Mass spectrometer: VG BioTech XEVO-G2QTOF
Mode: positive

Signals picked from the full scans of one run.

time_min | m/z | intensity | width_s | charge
6.26 | 534.225 | 1.9e2 | 5 | -
6.26 | 267.169 | 1.9e2 | 4 | -
6.26 | 515.204 | 1.8e2 | 4 | -
6.26 | 151.074 | 1.5e2 | 3 | -
6.27 | 436.247 | 1.9e2 | 3 | -
6.27 | 472.294 | 1.9e2 | 3 | -
6.27 | 153.134 | 1.4e2 | 3 | -
6.28 | 417.247 | 2.3e2 | 6 | -
6.28 | 130.968 | 2.1e2 | 3 | -
6.28 | 169.121 | 1.7e2 | 3 | -
6.29 | 133.101 | 1.2e2 | 1 | -
6.29 | 130.963 | 1.9e2 | 2 | -
6.30 | 169.977 | 3.3e2 | 2 | -
6.30 | 363.124 | 1.2e2 | 2 | -
6.30 | 549.204 | 1.9e2 | 4 | -
6.31 | 365.135 | 1.2e2 | 3 | -
6.31 | 171.138 | 2.2e2 | 2 | -
6.31 | 123.078 | 1.6e2 | 2 | -
6.31 | 195.993 | 1.2e2 | 3 | -
6.31 | 549.231 | 1.1e2 | 2 | -
6.32 | 549.222 | 2.4e2 | 3 | -
6.32 | 139.993 | 1.3e2 | 1 | -
6.33 | 182.985 | 1.8e2 | 3 | -
6.33 | 135.117 | 1.6e2 | 1 | -
6.33 | 295.222 | 2.8e2 | 2 | -
6.33 | 109.098 | 1.2e2 | 2 | -
6.34 | 142.123 | 3.3e2 | 1 | -
6.34 | 133.104 | 1.3e2 | 3 | -
6.34 | 199.991 | 2.4e2 | 1 | -
6.34 | 188.957 | 1.8e2 | 4 | -
6.34 | 169.119 | 1.7e2 | 3 | -
6.35 | 171.150 | 1.6e2 | 3 | -
6.35 | 534.345 | 2.3e2 | 2 | -
6.35 | 90.505 | 2.2e2 | 5 | -
6.35 | 158.002 | 1.8e2 | 5 | -
6.35 | 311.221 | 1.5e2 | 1 | -
6.35 | 223.168 | 1.4e2 | 2 | -
6.36 | 453.268 | 2.7e2 | 1 | -
6.36 | 267.172 | 1.2e2 | 1 | -
6.36 | 295.224 | 3.3e2 | 2 | -
6.36 | 171.144 | 1.5e2 | 1 | -
6.37 | 224.170 | 1.7e2 | 3 | -
6.37 | 155.107 | 1.3e2 | 4 | -
6.37 | 110.023 | 1.2e2 | 1 | -
6.37 | 111.521 | 1.7e2 | 4 | -
6.37 | 171.136 | 1.6e2 | 4 | -
6.37 | 471.273 | 1.4e2 | 2 | -
6.37 | 532.332 | 2.7e2 | 4 | -
6.38 | 209.157 | 2.2e2 | 3 | -
6.38 | 130.007 | 1.5e2 | 4 | -
6.38 | 169.977 | 3.2e2 | 4 | -
6.38 | 139.987 | 2.3e2 | 4 | -
6.38 | 224.163 | 2.3e2 | 3 | -
6.38 | 163.039 | 1.5e2 | 6 | -
6.38 | 102.034 | 1.4e2 | 3 | -
6.38 | 156.991 | 1.3e2 | 6 | -
6.38 | 147.925 | 1.3e2 | 3 | -
6.38 | 195.994 | 1.2e2 | 4 | -
6.40 | 110.021 | 3.0e2 | 7 | -
6.41 | 517.214 | 1.5e2 | 4 | -
6.41 | 130.049 | 1.2e2 | 4 | -
6.41 | 199.985 | 1.2e2 | 3 | -
6.41 | 128.952 | 2.4e2 | 5 | -
6.41 | 433.238 | 1.9e2 | 2 | -
6.41 | 223.990 | 1.3e2 | 6 | -
6.42 | 532.324 | 3.2e2 | 3 | -
6.42 | 451.260 | 1.6e2 | 2 | -
6.42 | 184.979 | 1.6e2 | 2 | -
6.42 | 147.928 | 1.1e2 | 2 | -
6.42 | 530.312 | 1.2e2 | 1 | -
6.42 | 171.995 | 1.1e2 | 2 | -
6.43 | 130.968 | 2.3e2 | 5 | -
6.43 | 533.220 | 2.1e2 | 2 | 1
6.44 | 110.017 | 3.0e2 | 1 | -
6.44 | 171.143 | 3.0e2 | 2 | -
6.44 | 153.130 | 2.5e2 | 2 | -
6.44 | 516.221 | 1.9e2 | 1 | -
6.45 | 223.164 | 1.3e2 | 2 | -
6.45 | 184.984 | 2.8e2 | 6 | -
6.46 | 90.505 | 2.1e2 | 1 | -
6.46 | 113.017 | 1.8e2 | 2 | -
6.46 | 515.232 | 1.5e2 | 1 | -
6.46 | 197.150 | 2.0e2 | 1 | -
6.46 | 184.987 | 1.8e2 | 2 | -
6.46 | 135.117 | 1.6e2 | 4 | -
6.46 | 128.949 | 1.6e2 | 2 | -
6.46 | 171.134 | 1.4e2 | 1 | -
6.46 | 195.995 | 1.2e2 | 2 | -
6.47 | 190.962 | 1.4e2 | 4 | -
6.47 | 223.171 | 1.5e2 | 2 | -
6.47 | 293.213 | 1.5e2 | 2 | -
6.47 | 90.508 | 1.4e2 | 1 | -
6.47 | 195.989 | 1.2e2 | 1 | -
6.48 | 209.159 | 1.2e2 | 1 | -
6.48 | 130.964 | 2.2e2 | 3 | -
6.48 | 171.149 | 1.7e2 | 2 | -
6.48 | 169.087 | 2.1e2 | 1 | -
6.48 | 156.993 | 1.5e2 | 2 | -
6.49 | 142.121 | 2.1e2 | 2 | -
6.49 | 199.181 | 1.4e2 | 2 | -
6.49 | 153.127 | 3.2e2 | 4 | -
6.49 | 139.984 | 1.7e2 | 2 | -
6.49 | 437.257 | 1.3e2 | 1 | -
6.49 | 147.930 | 1.5e2 | 4 | -
6.49 | 199.987 | 1.4e2 | 1 | -
6.50 | 223.173 | 1.2e2 | 2 | -
6.50 | 142.124 | 2.2e2 | 6 | -
6.50 | 186.982 | 1.2e2 | 2 | -
6.51 | 535.236 | 2.7e2 | 3 | -
6.51 | 246.153 | 2.2e2 | 3 | -
6.51 | 469.271 | 1.2e2 | 2 | -
6.51 | 267.172 | 2.1e2 | 3 | -
6.51 | 311.200 | 1.5e2 | 2 | -
6.51 | 472.281 | 1.4e2 | 5 | -
6.51 | 609.210 | 1.2e2 | 2 | -
6.52 | 172.101 | 1.5e2 | 2 | -
6.52 | 532.335 | 1.8e2 | 5 | -
6.53 | 224.166 | 1.7e2 | 7 | -
6.53 | 182.985 | 1.4e2 | 1 | -
6.53 | 311.208 | 1.2e2 | 4 | -
6.54 | 453.272 | 3.2e2 | 4 | -
6.54 | 130.967 | 2.0e2 | 6 | -
6.54 | 437.272 | 1.8e2 | 3 | -
6.54 | 125.097 | 1.5e2 | 6 | -
6.54 | 125.094 | 1.9e2 | 4 | -
6.54 | 283.167 | 1.8e2 | 3 | -
6.54 | 293.185 | 1.6e2 | 5 | -
6.54 | 516.335 | 1.9e2 | 2 | -
6.55 | 169.087 | 2.5e2 | 4 | -
6.55 | 91.504 | 2.1e2 | 3 | -
6.55 | 253.179 | 1.9e2 | 8 | -
6.55 | 469.253 | 1.9e2 | 4 | -
6.55 | 535.245 | 1.5e2 | 1 | -
6.55 | 157.125 | 1.6e2 | 3 | -
6.58 | 113.017 | 2.6e2 | 2 | -
6.58 | 293.211 | 1.6e2 | 5 | -
6.58 | 167.143 | 1.6e2 | 4 | -
6.58 | 171.152 | 1.2e2 | 3 | -
6.59 | 112.520 | 2.3e2 | 3 | -
6.59 | 153.126 | 2.1e2 | 4 | -
6.59 | 147.925 | 1.3e2 | 4 | -
6.59 | 186.956 | 1.9e2 | 6 | -
6.59 | 90.510 | 1.2e2 | 3 | -
6.60 | 139.111 | 1.7e2 | 2 | -
6.60 | 185.159 | 1.5e2 | 2 | -
6.60 | 195.992 | 1.4e2 | 1 | -
6.60 | 130.965 | 1.6e2 | 3 | -
6.60 | 235.174 | 1.1e2 | 2 | -
6.60 | 225.149 | 1.1e2 | 2 | -
6.61 | 153.130 | 2.4e2 | 1 | -
6.61 | 147.931 | 1.8e2 | 6 | -
6.61 | 113.015 | 1.3e2 | 2 | -
6.61 | 169.978 | 2.0e2 | 5 | -
6.61 | 197.155 | 1.6e2 | 2 | -
6.61 | 398.293 | 1.5e2 | 2 | -
6.61 | 199.170 | 1.3e2 | 1 | -
6.61 | 128.949 | 1.9e2 | 1 | -
6.61 | 224.159 | 1.7e2 | 2 | -
6.61 | 186.982 | 1.6e2 | 2 | -
6.61 | 129.019 | 1.2e2 | 1 | -
6.62 | 156.990 | 2.0e2 | 3 | -
6.62 | 224.172 | 1.8e2 | 2 | -
6.62 | 199.989 | 1.1e2 | 3 | -
6.62 | 163.041 | 3.0e2 | 1 | -
6.62 | 128.953 | 1.6e2 | 2 | -
6.62 | 185.150 | 1.1e2 | 2 | -
6.62 | 293.213 | 2.0e2 | 1 | -
6.62 | 190.959 | 1.7e2 | 3 | -
6.62 | 178.990 | 1.5e2 | 2 | -
6.62 | 223.171 | 1.2e2 | 2 | -
6.63 | 130.965 | 2.0e2 | 3 | -
6.63 | 224.165 | 2.0e2 | 4 | -
6.63 | 183.138 | 1.6e2 | 3 | -
6.63 | 153.126 | 1.3e2 | 2 | -
6.63 | 171.995 | 1.3e2 | 2 | -
6.63 | 309.214 | 1.2e2 | 2 | -
6.64 | 148.059 | 1.2e2 | 2 | -
6.64 | 182.962 | 1.2e2 | 2 | -
6.65 | 381.140 | 1.6e2 | 4 | -
6.65 | 113.018 | 1.3e2 | 1 | -
6.65 | 509.229 | 1.3e2 | 1 | -
6.66 | 223.168 | 1.5e2 | 1 | -
6.66 | 533.235 | 2.8e2 | 2 | -
6.66 | 469.262 | 1.4e2 | 3 | -
6.66 | 365.143 | 1.2e2 | 1 | -
6.67 | 188.958 | 1.4e2 | 3 | -
6.67 | 533.218 | 3.5e2 | 2 | -
6.67 | 171.138 | 2.3e2 | 2 | -
6.67 | 128.107 | 1.2e2 | 1 | -
6.67 | 283.173 | 1.2e2 | 2 | -
6.67 | 140.996 | 1.2e2 | 1 | -
6.67 | 534.221 | 2.3e2 | 1 | -
6.67 | 153.123 | 1.8e2 | 1 | -
6.67 | 154.991 | 1.6e2 | 1 | -
6.67 | 199.167 | 1.4e2 | 1 | -
6.68 | 158.002 | 2.5e2 | 3 | -
6.68 | 130.050 | 1.7e2 | 4 | -
6.68 | 156.993 | 1.2e2 | 2 | -
6.69 | 139.112 | 1.1e2 | 2 | -
6.69 | 130.967 | 1.9e2 | 2 | -
6.69 | 111.521 | 2.7e2 | 1 | -
6.69 | 113.020 | 1.4e2 | 5 | -
6.69 | 552.240 | 1.3e2 | 3 | -
6.69 | 199.174 | 1.3e2 | 1 | -
6.69 | 406.279 | 1.2e2 | 4 | -
6.70 | 113.016 | 1.9e2 | 4 | -
6.70 | 147.117 | 1.1e2 | 2 | -
6.71 | 169.084 | 3.5e2 | 5 | -
6.71 | 186.958 | 1.4e2 | 4 | -
6.71 | 767.419 | 1.5e2 | 2 | -
6.71 | 182.983 | 1.2e2 | 6 | -
6.72 | 750.404 | 2.6e2 | 2 | -
6.72 | 405.286 | 2.0e2 | 3 | -
6.72 | 171.148 | 1.5e2 | 4 | -
6.72 | 441.296 | 1.2e2 | 3 | -
6.72 | 153.124 | 1.2e2 | 1 | -
6.72 | 255.214 | 1.1e2 | 5 | -
6.72 | 767.394 | 2.2e2 | 3 | -
6.72 | 188.957 | 1.4e2 | 4 | -
6.73 | 154.989 | 2.4e2 | 3 | -
6.73 | 158.004 | 1.3e2 | 5 | -
6.73 | 184.986 | 2.5e2 | 7 | -
6.73 | 788.341 | 2.1e2 | 4 | -
6.73 | 128.947 | 1.4e2 | 3 | -
6.73 | 165.984 | 1.2e2 | 4 | -
6.76 | 102.033 | 2.5e2 | 2 | -
6.76 | 112.518 | 2.4e2 | 2 | -
6.76 | 224.165 | 2.3e2 | 8 | -
6.76 | 149.929 | 1.8e2 | 6 | -
6.76 | 141.982 | 1.2e2 | 2 | -
6.76 | 295.228 | 2.5e2 | 3 | -
6.76 | 535.239 | 1.4e2 | 6 | -
6.77 | 163.037 | 2.3e2 | 1 | -
6.77 | 265.153 | 1.5e2 | 1 | -
6.77 | 171.137 | 1.5e2 | 5 | -
6.77 | 437.277 | 1.4e2 | 3 | -
6.77 | 169.978 | 2.8e2 | 2 | -
6.77 | 199.170 | 1.2e2 | 5 | -
6.77 | 156.988 | 1.4e2 | 2 | -
6.77 | 167.140 | 1.2e2 | 3 | -
6.77 | 154.988 | 1.2e2 | 1 | -
6.78 | 139.987 | 2.9e2 | 1 | -
6.78 | 91.505 | 1.4e2 | 1 | -
6.78 | 182.989 | 1.2e2 | 3 | -
6.79 | 112.520 | 1.8e2 | 2 | -
6.80 | 265.159 | 2.4e2 | 1 | -
6.80 | 158.001 | 2.3e2 | 2 | -
6.80 | 186.981 | 1.7e2 | 2 | -
6.80 | 311.223 | 1.5e2 | 2 | -
6.80 | 469.246 | 1.2e2 | 1 | -
6.80 | 171.150 | 1.1e2 | 2 | -
6.80 | 169.973 | 2.4e2 | 6 | -
6.80 | 90.504 | 2.4e2 | 2 | -
6.80 | 123.116 | 1.2e2 | 2 | -
6.81 | 211.165 | 1.8e2 | 2 | -
6.81 | 142.124 | 2.0e2 | 2 | -
6.81 | 188.961 | 1.8e2 | 1 | -
6.81 | 269.189 | 2.4e2 | 3 | -
6.81 | 489.309 | 1.3e2 | 1 | -
6.82 | 153.131 | 1.5e2 | 2 | -
6.82 | 190.955 | 1.5e2 | 2 | -
6.83 | 534.331 | 1.2e2 | 11 | -
6.83 | 163.039 | 1.5e2 | 2 | -
6.83 | 267.169 | 3.2e2 | 1 | -
6.83 | 455.275 | 2.3e2 | 3 | -
6.83 | 490.317 | 2.2e2 | 1 | -
6.83 | 488.297 | 2.1e2 | 1 | -
6.83 | 113.017 | 2.0e2 | 2 | -
6.83 | 435.251 | 2.0e2 | 2 | -
6.83 | 186.954 | 1.4e2 | 5 | -
6.83 | 156.991 | 1.3e2 | 3 | -
6.83 | 115.965 | 1.2e2 | 1 | -
6.83 | 225.155 | 1.2e2 | 2 | -
6.84 | 139.985 | 2.6e2 | 1 | -
6.84 | 130.048 | 1.3e2 | 3 | -
6.84 | 183.137 | 1.2e2 | 1 | -
6.84 | 453.264 | 2.8e2 | 2 | -
6.84 | 109.101 | 1.8e2 | 1 | -
6.84 | 188.957 | 1.5e2 | 9 | -
6.84 | 534.342 | 1.1e2 | 1 | -
6.84 | 437.267 | 3.4e2 | 3 | -
6.84 | 169.977 | 2.4e2 | 3 | -
6.84 | 147.930 | 1.8e2 | 4 | -
6.85 | 193.159 | 1.7e2 | 3 | -
6.85 | 530.303 | 1.6e2 | 2 | -
6.85 | 111.518 | 1.6e2 | 11 | -
6.87 | 274.615 | 3.3e2 | 6 | -
6.87 | 505.308 | 2.6e2 | 7 | -
6.89 | 1018.577 | 3.4e2 | 7 | -
6.89 | 996.505 | 2.7e2 | 7 | 1
6.89 | 1018.605 | 2.7e2 | 7 | -
6.89 | 173.095 | 2.7e2 | 6 | -
6.89 | 263.145 | 2.2e2 | 7 | -
6.89 | 247.147 | 2.2e2 | 7 | -
6.89 | 107.087 | 1.8e2 | 6 | -
6.89 | 282.106 | 1.3e2 | 8 | -
6.93 | 531.315 | 1.2e2 | 8 | -
6.96 | 530.301 | 1.4e2 | 4 | -
6.97 | 505.292 | 3.0e2 | 8 | -
6.98 | 530.315 | 1.8e2 | 4 | -
6.98 | 295.226 | 1.8e2 | 2 | -
6.98 | 110.020 | 3.6e2 | 1 | -
6.98 | 451.239 | 2.7e2 | 1 | -
6.98 | 128.951 | 2.5e2 | 11 | -
6.98 | 90.502 | 1.4e2 | 1 | -
6.98 | 185.153 | 1.4e2 | 4 | -
6.98 | 527.225 | 1.3e2 | 2 | -
6.98 | 167.140 | 1.3e2 | 2 | -
6.99 | 471.273 | 2.4e2 | 2 | -
6.99 | 156.988 | 1.3e2 | 5 | -
6.99 | 91.505 | 1.1e2 | 4 | -
6.99 | 223.064 | 2.0e2 | 2 | -
6.99 | 149.133 | 1.3e2 | 2 | -
6.99 | 188.960 | 1.3e2 | 2 | -
6.99 | 509.216 | 1.3e2 | 3 | -
6.99 | 470.277 | 1.2e2 | 4 | -
7.00 | 153.130 | 1.4e2 | 3 | -
7.00 | 142.120 | 1.8e2 | 2 | -
7.00 | 183.140 | 1.7e2 | 1 | -
7.00 | 154.968 | 1.1e2 | 2 | -
7.00 | 169.977 | 2.4e2 | 10 | -
7.00 | 436.265 | 1.1e2 | 2 | -
7.00 | 195.993 | 1.1e2 | 8 | -
7.01 | 163.037 | 2.0e2 | 1 | -
7.01 | 488.299 | 2.0e2 | 2 | -
7.01 | 267.178 | 3.7e2 | 2 | -
7.01 | 417.243 | 2.8e2 | 2 | -
7.01 | 139.987 | 2.4e2 | 6 | -
7.01 | 453.260 | 2.4e2 | 1 | -
7.01 | 111.521 | 2.2e2 | 3 | -
7.01 | 489.307 | 1.2e2 | 2 | -
7.02 | 488.314 | 1.7e2 | 2 | -
7.02 | 147.930 | 1.6e2 | 6 | -
7.02 | 128.108 | 1.6e2 | 2 | -
7.02 | 112.520 | 1.6e2 | 4 | -
7.02 | 91.502 | 1.2e2 | 1 | -
7.02 | 533.225 | 1.1e2 | 2 | -
7.02 | 184.989 | 2.7e2 | 1 | -
7.02 | 123.078 | 1.6e2 | 2 | -
7.02 | 470.268 | 1.3e2 | 4 | -
7.02 | 516.347 | 1.7e2 | 3 | -
7.03 | 141.983 | 1.2e2 | 12 | -
7.03 | 102.033 | 1.5e2 | 7 | -
7.03 | 185.156 | 1.4e2 | 1 | -
7.03 | 199.166 | 1.2e2 | 3 | -
7.04 | 435.257 | 2.3e2 | 3 | -
7.04 | 142.123 | 1.9e2 | 4 | -
7.04 | 154.989 | 1.5e2 | 4 | -
7.07 | 214.090 | 2.8e2 | 4 | -
7.07 | 163.036 | 2.5e2 | 6 | -
7.07 | 223.986 | 1.6e2 | 4 | -
7.07 | 111.518 | 2.3e2 | 4 | -
7.07 | 110.017 | 2.2e2 | 4 | -
7.07 | 130.050 | 1.8e2 | 2 | -
7.07 | 186.954 | 1.8e2 | 3 | -
7.07 | 197.152 | 1.3e2 | 3 | -
7.07 | 182.957 | 1.2e2 | 3 | -
7.07 | 163.040 | 1.5e2 | 4 | -
7.07 | 365.134 | 1.4e2 | 3 | -
7.07 | 181.160 | 1.2e2 | 1 | -
7.08 | 156.992 | 1.7e2 | 5 | -
7.08 | 147.114 | 1.3e2 | 3 | -
7.08 | 283.164 | 1.2e2 | 1 | -
7.09 | 167.141 | 2.0e2 | 1 | -
7.09 | 293.213 | 1.6e2 | 4 | -
7.09 | 113.059 | 1.4e2 | 4 | -
7.09 | 171.149 | 1.4e2 | 7 | -
7.10 | 142.119 | 2.0e2 | 3 | -
7.10 | 158.000 | 1.3e2 | 5 | -
7.10 | 295.222 | 1.2e2 | 3 | -
7.10 | 91.505 | 1.5e2 | 1 | -
7.10 | 211.168 | 1.5e2 | 1 | -
7.11 | 253.212 | 1.6e2 | 1 | -
7.11 | 153.128 | 1.2e2 | 1 | -
7.11 | 267.170 | 1.6e2 | 3 | -
7.12 | 285.180 | 1.2e2 | 2 | -
7.12 | 185.152 | 2.2e2 | 1 | -
7.12 | 126.971 | 1.4e2 | 2 | -
7.12 | 223.988 | 1.2e2 | 1 | -
7.13 | 182.963 | 1.2e2 | 2 | -
7.14 | 184.983 | 2.9e2 | 3 | -
7.14 | 199.165 | 2.2e2 | 2 | -
7.14 | 167.142 | 2.1e2 | 2 | -
7.14 | 295.228 | 1.7e2 | 4 | -
7.14 | 184.987 | 3.2e2 | 4 | -
7.14 | 453.265 | 2.8e2 | 2 | -
7.14 | 186.981 | 1.6e2 | 3 | -
7.15 | 171.104 | 1.5e2 | 3 | -
7.15 | 195.992 | 1.5e2 | 1 | -
7.15 | 139.989 | 2.8e2 | 2 | -
7.16 | 141.985 | 2.0e2 | 2 | -
7.16 | 381.077 | 1.5e2 | 2 | -
7.16 | 130.964 | 1.4e2 | 7 | -
7.16 | 182.984 | 1.1e2 | 4 | -
7.16 | 527.236 | 2.5e2 | 2 | -
7.16 | 90.505 | 2.3e2 | 5 | -
7.16 | 182.964 | 1.3e2 | 2 | -
7.16 | 199.168 | 2.1e2 | 3 | -
7.16 | 140.997 | 1.5e2 | 3 | -
7.17 | 110.019 | 2.9e2 | 3 | -
